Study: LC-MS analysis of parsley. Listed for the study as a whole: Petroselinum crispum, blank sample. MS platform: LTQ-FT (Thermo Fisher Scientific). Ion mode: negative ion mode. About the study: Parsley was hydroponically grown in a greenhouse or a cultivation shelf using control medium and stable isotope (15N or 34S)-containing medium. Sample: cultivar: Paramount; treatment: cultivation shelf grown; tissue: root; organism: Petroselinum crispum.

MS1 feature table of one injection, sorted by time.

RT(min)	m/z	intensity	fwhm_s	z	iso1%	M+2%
10.14	612.650	3.0e4	50	-	-	-
10.14	516.975	2.9e4	49	-	-	-
10.14	630.878	2.7e4	26	-	-	-
10.14	561.199	2.6e4	47	-	-	-
10.14	748.649	2.4e4	50	-	-	-
10.14	1127.655	2.3e4	47	-	-	-
10.14	614.178	2.2e4	11	-	-	-
10.14	563.840	1.9e4	46	-	-	-
10.14	518.840	1.8e4	47	-	-	-
10.14	703.384	1.7e4	8	-	-	-
10.14	1354.024	1.7e4	41	-	-	-
10.14	552.762	1.6e4	14	-	-	-
10.14	483.726	1.6e4	49	-	-	-
10.14	1348.942	1.6e4	41	-	-	-
10.14	716.863	1.5e4	25	1	70	93
10.14	845.088	1.5e4	52	-	-	-
10.14	389.942	1.4e4	10	-	-	-
10.14	518.093	1.4e4	41	-	-	-
10.14	751.782	1.3e4	27	-	-	-
10.14	1024.820	1.3e4	32	-	-	-
10.14	781.362	1.3e4	11	-	-	-
10.14	854.847	1.3e4	17	-	-	-
10.17	772.874	2.9e4	44	-	-	-
10.17	959.686	2.8e4	47	-	-	-
10.17	788.371	2.7e4	46	-	-	-
10.17	1120.624	2.5e4	47	-	-	-
10.17	475.923	2.4e4	52	-	-	-
10.17	888.354	2.3e4	37	-	-	-
10.17	744.859	2.1e4	21	-	-	-
10.17	660.391	1.8e4	38	-	-	-
10.17	531.873	1.7e4	19	-	-	-
10.17	417.892	1.5e4	14	-	-	-
10.17	1381.887	1.5e4	16	-	-	-
10.17	782.362	1.5e4	20	2	58	-
10.17	559.452	1.4e4	49	-	-	-
10.17	795.860	1.3e4	31	2	86	-
10.19	615.799	1.4e4	50	-	-	-
10.19	303.912	1.3e4	9	-	-	-
10.36	487.039	2.1e4	12	-	-	-
10.36	601.020	1.6e4	9	-	-	-
10.40	373.059	1.7e4	10	-	-	-
10.58	476.956	1.3e4	10	-	-	-
10.62	504.730	3.2e4	11	-	-	-
10.62	368.806	2.9e4	11	-	-	-
10.62	488.756	2.4e4	9	-	-	-
10.62	352.833	1.4e4	9	-	-	-
10.65	300.871	2.4e4	30	-	-	-
10.65	390.788	2.2e4	14	-	-	-
10.65	544.683	1.6e4	9	-	-	-
10.69	458.776	1.6e4	15	-	-	-
10.76	528.732	2.6e4	15	-	-	-
10.76	454.787	2.3e4	10	-	-	-
10.76	622.710	2.2e4	10	-	-	-
10.76	712.628	2.1e4	12	-	-	-
10.76	630.664	1.8e4	12	-	-	-
10.76	702.610	1.7e4	23	-	-	-
10.76	870.532	1.6e4	8	-	-	-
10.76	522.775	1.4e4	8	-	-	-
10.76	686.636	1.3e4	8	-	-	-
10.80	628.667	3.3e4	12	-	-	-
10.80	544.705	3.2e4	17	-	-	-
10.80	554.723	2.6e4	12	-	-	-
10.80	506.749	2.1e4	27	-	-	-
10.80	612.693	2.1e4	15	-	-	-
10.80	696.654	1.8e4	12	-	-	-
10.80	556.721	1.6e4	8	-	-	-
10.80	460.744	1.4e4	15	-	-	-
10.80	804.543	1.4e4	12	-	-	-
10.80	954.494	1.3e4	10	-	-	-
10.83	696.601	3.4e4	21	-	-	-
10.83	808.501	1.8e4	23	-	-	-
10.83	770.545	1.8e4	21	-	-	-
10.83	646.638	1.7e4	15	-	-	-
10.83	754.571	1.4e4	19	-	-	-
10.83	820.516	1.4e4	21	-	-	-
10.83	720.581	1.3e4	23	-	-	-
10.83	772.542	1.3e4	19	-	-	-
10.83	892.462	1.3e4	17	-	-	-
10.83	960.450	1.3e4	21	-	-	-
10.87	522.723	3.3e4	25	-	-	-
10.87	558.711	3.2e4	25	-	-	-
10.87	338.826	2.7e4	27	-	-	-
10.87	634.622	2.2e4	15	-	-	-
10.87	802.545	1.9e4	23	-	-	-
10.87	476.718	1.7e4	23	-	-	-
10.87	680.628	1.6e4	21	-	-	-
10.87	384.832	1.4e4	27	-	-	-
10.90	438.762	5.2e4	23	-	-	-
10.90	596.667	2.9e4	23	-	-	-
10.90	422.788	2.6e4	25	-	-	-
10.90	702.558	2.0e4	17	-	-	-
10.90	824.476	1.7e4	14	-	-	-
10.90	830.431	1.5e4	17	-	-	-
10.90	618.649	1.4e4	25	-	-	-
10.90	612.670	1.4e4	14	-	-	-
10.90	732.588	1.4e4	14	-	-	-
10.90	810.499	1.3e4	21	-	-	-
10.93	452.768	6.3e4	14	-	-	-
10.93	574.685	6.3e4	19	-	-	-
10.93	678.609	5.7e4	10	-	-	-
10.93	526.712	5.0e4	12	-	-	-
10.93	716.564	4.6e4	10	-	-	-
10.93	700.589	4.6e4	10	-	-	-
10.93	406.762	4.5e4	10	-	-	-
10.93	474.750	3.9e4	27	-	-	-
10.93	354.800	3.8e4	17	-	-	-
10.93	628.644	3.7e4	14	-	-	-
10.93	504.730	3.6e4	10	-	-	-
10.93	564.667	3.2e4	10	-	-	-
10.93	680.605	3.1e4	8	-	-	-
10.93	738.545	3.0e4	12	-	-	-
10.93	648.628	2.7e4	14	-	-	-
10.93	662.635	2.6e4	12	-	-	-
10.93	544.683	2.6e4	10	-	-	-
10.93	492.721	2.5e4	8	-	-	-
10.93	718.561	2.4e4	12	-	-	-
10.93	666.599	2.3e4	12	-	-	-
10.93	684.616	2.2e4	12	-	-	-
10.93	548.694	2.2e4	14	-	-	-
10.93	576.683	2.2e4	19	-	-	-
10.93	640.653	2.1e4	8	-	-	-
10.93	702.587	2.0e4	10	-	-	-
10.93	510.738	1.9e4	12	-	-	-
10.93	632.655	1.8e4	10	-	-	-
10.93	318.842	1.8e4	10	-	-	-
10.93	800.525	1.7e4	8	-	-	-
10.93	602.623	1.6e4	14	-	-	-
10.93	704.556	1.5e4	17	-	-	-
10.93	436.794	1.5e4	25	-	-	-
10.93	512.706	1.4e4	23	-	-	-
10.93	646.661	1.3e4	8	-	-	-
10.93	748.564	1.3e4	18	-	-	-
10.97	400.806	6.1e4	25	-	-	-
10.97	664.602	4.3e4	14	-	-	-
10.97	610.673	4.0e4	14	-	-	-
10.97	612.641	3.7e4	23	-	-	-
10.97	180.921	3.4e4	19	-	-	-
10.97	580.641	3.2e4	8	-	-	-
10.97	232.883	2.7e4	14	-	-	-
10.97	614.160	2.6e4	14	-	-	-
10.97	180.922	2.1e4	25	-	-	-
10.97	552.744	1.9e4	6	-	-	-
10.97	686.584	1.9e4	21	-	-	-
10.97	754.521	1.9e4	12	-	-	-
10.97	786.519	1.8e4	10	-	-	-
10.97	650.625	1.7e4	17	-	-	-
10.97	710.608	1.7e4	12	-	-	-
10.97	840.478	1.5e4	17	-	-	-
10.97	740.542	1.5e4	16	-	-	-
10.97	542.737	1.5e4	21	-	-	-
10.97	580.693	1.5e4	25	-	-	-
10.97	792.528	1.3e4	19	-	-	-
11.00	264.883	5.1e4	27	-	-	-
11.00	698.599	1.7e4	21	-	-	-
11.00	614.639	1.6e4	25	-	-	-
11.00	440.760	1.4e4	8	-	-	-
11.00	736.554	1.3e4	17	-	-	-
11.00	978.422	1.3e4	19	-	-	-
11.04	560.679	6.3e4	8	-	-	-
11.04	386.800	6.1e4	12	-	-	-
11.04	644.640	5.7e4	8	-	-	-
11.04	628.666	4.6e4	8	-	-	-
11.04	728.601	4.1e4	8	-	-	-
11.04	302.838	4.0e4	10	-	-	-
11.04	646.638	3.3e4	8	-	-	-
11.04	370.826	3.2e4	10	-	-	-
11.04	812.563	3.1e4	8	-	-	-
11.04	712.627	3.0e4	10	-	-	-
11.04	348.844	3.0e4	26	-	-	-
11.04	796.588	2.6e4	12	-	-	-
11.04	886.507	2.5e4	6	-	-	-
11.04	696.653	2.5e4	8	-	-	-
11.04	814.561	2.5e4	10	-	-	-
11.04	818.518	2.4e4	10	-	-	-
11.04	562.677	2.4e4	8	-	-	-
11.04	730.599	2.3e4	10	-	-	-
11.04	780.616	2.2e4	15	-	-	-
11.04	1381.861	2.1e4	20	-	-	-
11.04	714.625	2.1e4	10	-	-	-
11.04	888.504	1.6e4	6	-	-	-
11.04	1109.367	1.4e4	14	-	-	-
11.07	622.710	6.6e4	10	-	-	-
11.07	470.761	6.3e4	8	-	-	-
11.07	806.606	5.3e4	10	-	-	-
11.07	790.633	5.2e4	7	-	-	-
11.07	538.749	5.1e4	10	-	-	-
11.07	706.671	4.9e4	10	-	-	-
11.07	640.681	4.4e4	10	-	-	-
11.07	808.605	4.2e4	7	-	-	-
11.07	724.642	4.2e4	8	-	-	-
11.07	556.721	3.6e4	10	-	-	-
11.07	874.594	3.6e4	9	-	-	-
11.07	690.697	3.6e4	11	-	-	-
11.07	876.592	3.4e4	7	-	-	-
11.07	892.566	3.4e4	7	-	-	-
11.07	606.737	3.3e4	6	-	-	-
11.07	454.787	2.8e4	10	-	-	-
11.07	472.760	2.7e4	8	-	-	-
11.07	1044.521	2.6e4	21	-	-	-
11.07	692.694	2.5e4	12	-	-	-
11.07	522.775	2.5e4	10	-	-	-
11.07	624.708	2.4e4	7	-	-	-
11.07	792.629	2.4e4	7	-	-	-
11.07	1110.512	2.3e4	21	-	-	-
11.07	1028.546	2.0e4	24	-	-	-
11.07	776.660	2.0e4	21	-	-	-
11.07	1010.573	1.8e4	16	-	-	-
11.07	438.814	1.8e4	12	-	-	-
11.07	860.619	1.7e4	13	-	-	-
11.07	345.473	1.7e4	12	-	-	-
11.07	896.525	1.5e4	10	-	-	-
11.07	368.503	1.5e4	14	-	-	-
11.10	722.645	6.1e4	9	-	-	-
11.10	890.568	3.9e4	9	-	-	-
11.10	432.857	3.3e4	16	-	-	-
11.10	858.620	3.0e4	9	-	-	-
11.10	942.585	2.6e4	19	-	-	-
11.10	1026.547	2.3e4	22	-	-	-
11.10	926.613	1.6e4	19	-	-	-
11.10	345.477	1.3e4	29	-	-	-
11.10	1112.502	1.3e4	7	-	-	-
11.13	448.831	6.8e4	14	-	-	-
11.13	954.597	5.3e4	11	-	-	-
11.13	364.870	4.7e4	16	-	-	-
11.13	333.059	3.9e4	9	-	-	-
11.13	686.738	2.7e4	17	-	-	-
11.13	668.767	2.6e4	11	-	-	-
11.13	658.735	1.5e4	15	-	-	-
11.16	870.636	7.0e4	11	-	-	-
11.16	466.803	6.8e4	15	-	-	-
11.16	936.625	4.7e4	13	1	62	73
11.16	552.764	4.1e4	26	-	-	-
11.16	212.920	4.0e4	19	-	-	-
11.16	1020.587	4.0e4	11	-	-	-
11.16	1036.561	3.4e4	15	-	-	-
11.16	752.728	3.1e4	11	-	-	-
11.16	770.699	3.1e4	13	-	-	-
11.16	920.652	2.9e4	11	-	-	-
11.16	298.880	2.8e4	9	-	-	-
11.16	602.778	2.8e4	19	-	-	-
11.16	686.964	2.8e4	7	-	-	-
11.16	1381.881	2.7e4	11	-	-	-
11.16	348.896	2.4e4	14	-	-	-
11.16	450.829	2.2e4	15	-	-	-
11.16	872.634	2.0e4	13	-	-	-
11.16	1106.545	2.0e4	7	-	-	-
11.16	632.823	1.7e4	9	-	-	-
11.16	921.258	1.5e4	25	-	-	-
11.16	792.665	1.5e4	9	-	-	-
11.16	876.626	1.5e4	9	-	-	-
11.16	754.726	1.3e4	11	-	-	-
11.19	952.599	7.1e4	13	-	-	-
11.19	968.573	7.0e4	13	-	-	-
11.19	516.818	6.2e4	13	-	-	-
11.19	618.752	5.8e4	11	-	-	-
11.19	970.571	5.4e4	13	-	-	-
11.19	1052.535	5.4e4	11	-	-	-
11.19	534.790	4.2e4	14	-	-	-
11.19	1054.533	4.1e4	11	-	-	-
11.19	603.004	4.0e4	9	-	-	-
11.19	836.690	3.8e4	13	-	-	-
11.19	1022.584	3.5e4	9	-	-	-
11.19	1104.548	3.4e4	9	-	-	-
11.19	1038.560	3.4e4	13	-	-	-
11.19	1004.612	3.3e4	9	-	-	-
11.19	280.908	3.2e4	16	-	-	-
11.19	584.806	2.9e4	11	-	-	-
11.19	1120.523	2.8e4	11	-	-	-
11.19	594.868	2.6e4	9	-	-	-
11.19	1122.522	2.6e4	9	-	-	-
11.19	720.683	2.5e4	18	-	-	-
11.19	510.906	2.5e4	13	-	-	-
11.19	500.844	2.4e4	9	-	-	-
11.19	888.607	2.4e4	15	-	-	-
11.19	922.650	2.4e4	11	-	-	-
11.19	368.513	2.2e4	25	-	-	-
11.19	345.481	2.0e4	26	-	-	-
11.19	838.687	1.9e4	7	-	-	-
11.19	1136.496	1.9e4	11	-	-	-
11.19	675.708	1.8e4	9	-	-	-
11.19	751.681	1.6e4	9	-	-	-
11.19	708.701	1.5e4	11	-	-	-
11.19	704.709	1.4e4	11	-	-	-
11.22	972.570	2.2e4	9	-	-	-
11.22	518.816	2.2e4	15	-	-	-
11.22	960.970	1.9e4	47	-	-	-
11.22	804.644	1.6e4	20	-	-	-
11.22	922.584	1.4e4	13	-	-	-
11.22	819.667	1.3e4	11	-	-	-
11.25	584.763	4.1e4	13	-	-	-
11.25	552.753	3.7e4	17	-	-	-
11.25	1042.523	3.3e4	22	-	-	-
11.25	674.489	2.9e4	41	-	-	-
11.25	671.969	2.8e4	29	-	-	-
11.25	960.562	2.6e4	15	-	-	-
11.25	792.639	2.3e4	8	-	-	-
11.25	416.841	2.0e4	12	-	-	-
11.25	611.609	1.7e4	32	-	-	-
11.25	944.589	1.5e4	12	-	-	-
11.28	706.679	6.8e4	10	-	-	-
11.28	1120.627	6.2e4	43	-	-	-
11.28	747.095	5.7e4	45	-	-	-
11.28	1124.129	5.7e4	35	-	-	-
11.28	790.641	5.0e4	13	-	-	-
11.28	1127.653	4.6e4	32	-	-	-
11.28	874.604	4.5e4	12	-	-	-
11.28	847.077	4.2e4	41	-	-	-
11.28	690.933	4.0e4	18	-	-	-
11.28	958.563	3.6e4	13	-	-	-
11.28	1125.888	3.6e4	37	-	-	-
11.28	839.172	3.5e4	47	-	-	-
11.28	789.639	3.3e4	21	-	-	-
11.28	479.853	3.2e4	39	-	-	-
11.28	483.075	3.1e4	47	-	-	-
11.28	482.104	3.1e4	49	-	-	-
11.28	845.086	3.0e4	31	-	-	-
11.28	668.725	2.9e4	15	-	-	-
11.28	1343.903	2.9e4	32	-	-	-
11.28	1348.942	2.9e4	29	-	-	-
11.28	758.651	2.9e4	10	-	-	-
11.28	482.427	2.7e4	37	-	-	-
11.28	841.134	2.5e4	32	-	-	-
11.28	500.802	2.5e4	12	-	-	-
11.28	480.173	2.5e4	45	-	-	-
11.28	484.829	2.4e4	10	-	-	-
11.28	751.779	2.4e4	33	-	-	-
11.28	345.472	2.1e4	15	-	-	-
11.28	1129.423	2.1e4	37	-	-	-
11.28	425.194	1.7e4	18	-	-	-
11.28	704.721	1.4e4	8	-	-	-
11.28	127.329	1.3e4	15	-	-	-
11.31	562.076	7.1e4	43	-	-	-
11.31	612.651	6.9e4	45	-	-	-
11.31	484.786	6.8e4	10	-	-	-
11.31	967.432	6.8e4	45	-	-	-
11.31	518.774	5.9e4	13	-	-	-
11.31	561.199	5.9e4	39	-	-	-
11.31	774.626	5.4e4	10	-	-	-
11.31	552.773	4.7e4	12	-	-	-
11.31	788.641	4.2e4	6	1	72	-
11.31	610.571	4.1e4	45	-	-	-
11.31	400.825	4.1e4	10	-	-	-
11.31	654.706	4.1e4	10	-	-	-
11.31	264.892	3.9e4	13	-	-	-
11.31	518.841	3.9e4	45	-	-	-
11.31	860.585	3.8e4	10	-	-	-
11.31	316.863	3.6e4	8	-	-	-
11.31	846.080	3.5e4	43	-	-	-
11.31	966.133	3.4e4	26	-	-	-
11.31	926.575	3.3e4	8	-	-	-
11.31	606.074	3.3e4	12	-	-	-
11.31	820.630	3.3e4	8	-	-	-
11.31	559.454	3.1e4	43	-	-	-
11.31	568.789	3.1e4	10	-	-	-
11.31	858.629	3.1e4	13	-	-	-
11.31	774.668	3.0e4	12	-	-	-
11.31	561.638	2.9e4	33	-	-	-
11.31	844.610	2.9e4	8	-	-	-
11.31	570.746	2.8e4	10	-	-	-
11.31	622.718	2.8e4	12	-	-	-
11.31	480.494	2.6e4	47	-	-	-
11.31	560.762	2.6e4	37	-	-	-
11.31	826.640	2.3e4	8	-	-	-
11.31	562.516	2.3e4	51	-	-	-
11.31	520.342	2.2e4	39	-	-	-
11.31	840.152	2.1e4	45	-	-	-
11.31	564.724	1.9e4	35	-	-	-
11.31	449.382	1.7e4	20	-	-	-
11.31	450.790	1.6e4	35	-	-	-
11.31	448.262	1.6e4	49	-	-	-
11.31	652.751	1.6e4	13	-	-	-
11.31	957.135	1.6e4	25	-	-	-
11.31	451.073	1.6e4	55	-	-	-
11.31	448.542	1.5e4	31	-	-	-
11.31	750.994	1.5e4	56	-	-	-
11.31	394.835	1.4e4	32	-	-	-
11.35	736.669	7.0e4	10	-	-	-
11.35	348.854	6.9e4	13	-	-	-
11.35	959.689	6.8e4	29	-	-	-
11.35	750.211	6.6e4	47	-	-	-
11.35	516.976	6.5e4	45	-	-	-
11.35	724.652	6.4e4	13	-	-	-
11.35	677.028	6.1e4	43	-	-	-
11.35	942.549	5.6e4	10	-	-	-
11.35	808.614	5.5e4	13	-	-	-
11.35	614.181	5.3e4	14	-	-	-
11.35	560.325	5.1e4	45	-	-	-
11.35	675.756	4.9e4	37	-	-	-
11.35	673.226	4.8e4	45	-	-	-
11.35	686.696	4.7e4	13	-	-	-
11.35	1026.509	4.7e4	8	-	-	-
11.35	481.137	4.5e4	45	-	-	-
11.35	563.838	4.4e4	43	-	-	-
11.35	974.539	4.4e4	13	-	-	-
11.35	690.957	4.3e4	18	-	-	-
11.35	892.575	4.3e4	14	-	-	-
11.35	638.693	4.1e4	13	-	-	-
11.35	944.547	4.0e4	10	-	-	-
11.35	1058.502	3.9e4	17	-	-	-
11.35	640.691	3.9e4	10	-	-	-
